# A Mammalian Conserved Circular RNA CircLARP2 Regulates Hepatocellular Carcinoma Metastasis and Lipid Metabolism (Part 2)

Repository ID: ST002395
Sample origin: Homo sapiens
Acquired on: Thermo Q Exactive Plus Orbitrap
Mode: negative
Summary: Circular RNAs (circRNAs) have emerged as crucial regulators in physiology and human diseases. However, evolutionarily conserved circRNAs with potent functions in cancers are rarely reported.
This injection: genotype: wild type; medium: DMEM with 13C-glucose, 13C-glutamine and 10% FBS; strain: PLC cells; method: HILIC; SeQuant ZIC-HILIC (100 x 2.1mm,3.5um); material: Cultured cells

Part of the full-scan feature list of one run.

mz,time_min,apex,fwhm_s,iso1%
590.346,5.13,5.9e5,2,39
220.846,5.13,2.0e5,14,-
148.919,5.14,4.7e5,35,-
274.885,5.14,3.1e5,23,-
132.942,5.14,2.3e5,43,-
128.950,5.14,4.0e5,35,-
118.927,5.14,3.2e5,2,-
438.262,5.14,1.8e5,2,-
285.877,5.14,3.9e5,22,-
318.875,5.14,2.8e5,22,-
282.883,5.15,2.1e5,23,-
104.929,5.15,2.0e5,34,-
534.861,5.15,1.8e5,14,-
131.944,5.15,8.5e5,42,-
298.894,5.15,1.7e5,27,-
529.304,5.16,2.7e5,3,33
526.294,5.16,5.3e5,2,27
242.943,5.16,4.3e5,41,-
520.910,5.17,8.4e5,14,-
297.243,5.17,5.0e5,2,19
313.909,5.17,3.2e5,14,-
283.264,5.17,2.3e5,2,-
668.842,5.17,2.2e5,14,-
614.346,5.17,1.9e5,2,45
550.825,5.17,1.8e5,14,-
266.919,5.17,5.2e5,23,-
600.854,5.17,3.5e5,14,16
104.954,5.17,2.1e5,14,-
617.356,5.17,1.7e5,3,-
374.906,5.18,4.0e5,13,-
262.912,5.18,3.4e5,36,-
129.976,5.18,2.3e5,23,-
577.323,5.18,1.7e5,3,-
434.267,5.18,2.3e5,2,-
449.315,5.18,1.7e5,2,-
340.940,5.18,2.6e5,23,34
606.856,5.18,2.0e5,14,-
401.172,5.19,3.3e5,2,30
185.911,5.19,2.1e5,27,-
390.265,5.19,2.5e5,3,-
623.328,5.20,2.5e5,2,-
392.865,5.20,2.5e5,14,-
552.331,5.21,9.1e5,3,28
502.294,5.21,5.1e5,2,22
505.304,5.21,2.6e5,2,37
510.320,5.21,2.1e5,3,-
532.866,5.21,4.8e5,14,-
482.837,5.21,3.5e5,14,-
410.860,5.21,2.6e5,15,-
402.894,5.21,6.0e5,15,-
435.234,5.21,2.7e5,2,24
311.299,5.21,2.3e5,2,-
313.306,5.21,2.3e5,2,-
578.871,5.21,2.2e5,14,-
309.293,5.21,1.9e5,2,-
690.286,5.21,1.7e5,7,-
367.246,5.22,5.2e5,2,23
216.934,5.22,1.7e5,14,-
118.927,5.22,3.7e5,4,-
442.894,5.22,3.3e5,14,-
271.228,5.23,7.1e5,2,17
510.883,5.23,2.6e5,14,-
378.918,5.23,2.3e5,20,-
170.944,5.23,2.2e5,13,-
320.871,5.23,1.9e5,14,-
279.163,5.23,9.5e5,8,16
260.916,5.23,9.0e5,39,-
312.172,5.23,6.3e5,15,-
464.878,5.23,6.1e5,15,-
620.292,5.23,4.8e5,9,36
342.872,5.23,4.1e5,22,-
623.302,5.23,4.1e5,9,-
386.862,5.23,3.9e5,15,-
362.938,5.23,3.0e5,14,-
466.873,5.23,2.8e5,14,-
430.925,5.23,2.7e5,14,15
308.916,5.23,2.5e5,14,-
324.877,5.23,2.2e5,14,-
270.862,5.24,5.2e5,27,-
102.957,5.24,4.7e5,30,-
184.916,5.24,3.5e5,31,-
346.862,5.24,3.0e5,22,-
409.343,5.24,2.3e5,3,-
182.900,5.24,2.3e5,15,-
526.294,5.25,9.0e5,2,31
529.303,5.25,5.3e5,2,-
379.156,5.25,4.5e5,16,-
416.281,5.25,1.9e5,2,-
354.828,5.25,1.7e5,14,-
656.885,5.25,2.8e5,13,-
340.859,5.25,1.7e5,40,-
226.962,5.26,7.0e5,36,-
588.898,5.26,6.1e5,14,-
470.881,5.26,4.2e5,15,-
538.869,5.26,3.3e5,15,-
317.951,5.26,2.0e5,14,-
294.950,5.26,1.9e5,23,-
269.212,5.27,4.1e5,2,-
295.228,5.27,2.2e5,2,-
464.278,5.28,8.5e5,3,26
